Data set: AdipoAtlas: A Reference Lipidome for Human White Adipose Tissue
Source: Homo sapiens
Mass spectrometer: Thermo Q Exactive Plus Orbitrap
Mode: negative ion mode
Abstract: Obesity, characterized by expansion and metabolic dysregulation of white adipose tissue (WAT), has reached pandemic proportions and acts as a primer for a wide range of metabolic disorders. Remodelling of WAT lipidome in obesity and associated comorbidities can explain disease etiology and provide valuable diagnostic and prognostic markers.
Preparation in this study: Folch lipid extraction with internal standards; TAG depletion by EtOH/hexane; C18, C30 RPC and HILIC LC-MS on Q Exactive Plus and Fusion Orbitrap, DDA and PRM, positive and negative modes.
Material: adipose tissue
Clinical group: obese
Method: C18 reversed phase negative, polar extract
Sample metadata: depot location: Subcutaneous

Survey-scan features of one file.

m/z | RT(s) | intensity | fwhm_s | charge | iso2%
231.124 | 72 | 7.9e4 | 13 | - | -
144.045 | 72 | 7.4e4 | 10 | - | -
407.208 | 72 | 4.7e4 | 9 | - | -
255.124 | 72 | 4.1e4 | 16 | - | -
213.113 | 73 | 1.2e5 | 13 | - | -
245.139 | 73 | 8.1e4 | 12 | - | -
193.050 | 73 | 6.8e4 | 11 | - | -
322.904 | 73 | 5.6e4 | 11 | - | -
270.961 | 73 | 1.5e5 | 11 | - | -
167.071 | 73 | 1.2e5 | 11 | - | -
222.985 | 73 | 9.0e4 | 15 | - | -
219.060 | 73 | 8.7e4 | 9 | - | -
386.981 | 73 | 7.3e4 | 8 | - | -
326.062 | 73 | 7.1e4 | 8 | - | -
245.956 | 73 | 6.3e4 | 7 | - | -
193.087 | 73 | 3.9e4 | 14 | - | -
121.029 | 74 | 8.5e5 | 18 | - | -
201.113 | 74 | 2.7e5 | 14 | - | -
157.087 | 74 | 2.7e5 | 13 | - | -
189.113 | 74 | 2.1e5 | 10 | - | -
165.068 | 74 | 1.7e5 | 14 | - | -
155.071 | 74 | 9.5e4 | 18 | - | -
272.959 | 74 | 7.0e4 | 11 | - | -
365.888 | 74 | 5.1e4 | 15 | - | -
208.073 | 74 | 5.0e4 | 8 | - | -
177.049 | 74 | 1.0e5 | 10 | - | -
176.979 | 74 | 7.4e4 | 7 | - | -
168.030 | 74 | 6.1e4 | 13 | - | -
299.132 | 74 | 4.7e4 | 8 | - | -
194.987 | 74 | 4.4e4 | 13 | - | -
183.103 | 75 | 2.8e5 | 11 | - | -
211.098 | 75 | 9.7e4 | 18 | - | -
225.113 | 75 | 9.3e4 | 15 | - | -
181.087 | 75 | 7.0e4 | 12 | - | -
252.073 | 75 | 1.2e5 | 10 | - | -
241.145 | 75 | 7.2e4 | 26 | - | -
227.090 | 75 | 4.4e4 | 12 | - | -
189.017 | 76 | 5.5e4 | 10 | - | -
179.035 | 76 | 4.7e4 | 10 | - | -
259.924 | 76 | 4.2e4 | 11 | - | -
159.103 | 76 | 5.0e5 | 21 | 1 | -
213.075 | 76 | 1.5e5 | 10 | - | -
227.129 | 76 | 1.1e5 | 14 | - | -
215.129 | 76 | 9.1e4 | 18 | - | -
422.957 | 76 | 8.4e4 | 6 | - | -
239.129 | 76 | 7.5e4 | 13 | - | -
424.955 | 76 | 6.0e4 | 9 | - | -
179.028 | 76 | 5.7e4 | 13 | - | -
269.139 | 76 | 3.9e4 | 33 | - | -
138.020 | 77 | 7.1e5 | 11 | 1 | -
209.039 | 77 | 3.7e5 | 9 | 1 | -
209.095 | 77 | 9.3e4 | 16 | - | -
209.085 | 77 | 4.8e4 | 8 | - | -
362.826 | 77 | 4.1e4 | 7 | - | -
369.174 | 77 | 3.9e4 | 10 | - | -
150.002 | 77 | 1.3e5 | 10 | - | -
122.033 | 77 | 7.7e4 | 16 | - | -
249.958 | 77 | 4.2e4 | 5 | - | -
203.129 | 78 | 6.9e4 | 16 | - | -
228.010 | 78 | 5.4e4 | 7 | - | -
245.012 | 78 | 3.7e4 | 6 | - | -
360.828 | 78 | 6.6e4 | 7 | - | -
358.831 | 78 | 6.1e4 | 5 | - | -
197.118 | 78 | 5.2e4 | 17 | - | -
230.961 | 79 | 4.3e4 | 11 | - | -
472.834 | 79 | 6.4e4 | 47 | - | -
184.916 | 79 | 5.3e4 | 102 | - | -
174.122 | 79 | 4.4e4 | 11 | - | -
146.939 | 80 | 1.1e6 | 64 | - | -
223.055 | 80 | 1.1e6 | 10 | 1 | 5
185.118 | 80 | 1.5e5 | 16 | - | -
141.092 | 80 | 9.2e4 | 12 | - | -
358.956 | 80 | 3.9e4 | 9 | - | -
320.953 | 80 | 1.4e5 | 8 | - | -
322.951 | 80 | 9.5e4 | 9 | - | -
310.164 | 80 | 8.2e4 | 9 | - | -
145.942 | 80 | 4.9e4 | 134 | - | -
420.849 | 81 | 4.7e4 | 6 | - | -
173.118 | 81 | 4.2e5 | 11 | - | -
321.117 | 81 | 5.3e4 | 23 | - | -
204.064 | 81 | 4.4e4 | 8 | - | -
165.979 | 82 | 6.9e5 | 11 | - | -
300.963 | 82 | 6.4e5 | 10 | - | -
102.949 | 82 | 4.1e5 | 119 | - | -
162.026 | 82 | 2.3e5 | 4 | 1 | -
263.877 | 82 | 2.0e5 | 10 | - | -
167.975 | 82 | 7.3e4 | 10 | - | -
145.931 | 82 | 4.7e4 | 48 | - | -
336.859 | 82 | 9.3e4 | 32 | - | -
146.961 | 83 | 1.2e5 | 20 | - | -
304.959 | 83 | 1.0e5 | 9 | - | -
135.902 | 83 | 4.6e4 | 33 | - | -
204.062 | 83 | 3.9e4 | 9 | - | -
267.002 | 83 | 2.2e5 | 9 | - | -
310.992 | 83 | 1.7e5 | 10 | - | -
166.982 | 83 | 5.6e4 | 11 | - | -
303.964 | 83 | 4.7e4 | 9 | - | -
443.831 | 83 | 4.6e4 | 54 | - | -
332.860 | 83 | 3.7e4 | 41 | - | -
187.134 | 84 | 1.2e5 | 21 | - | -
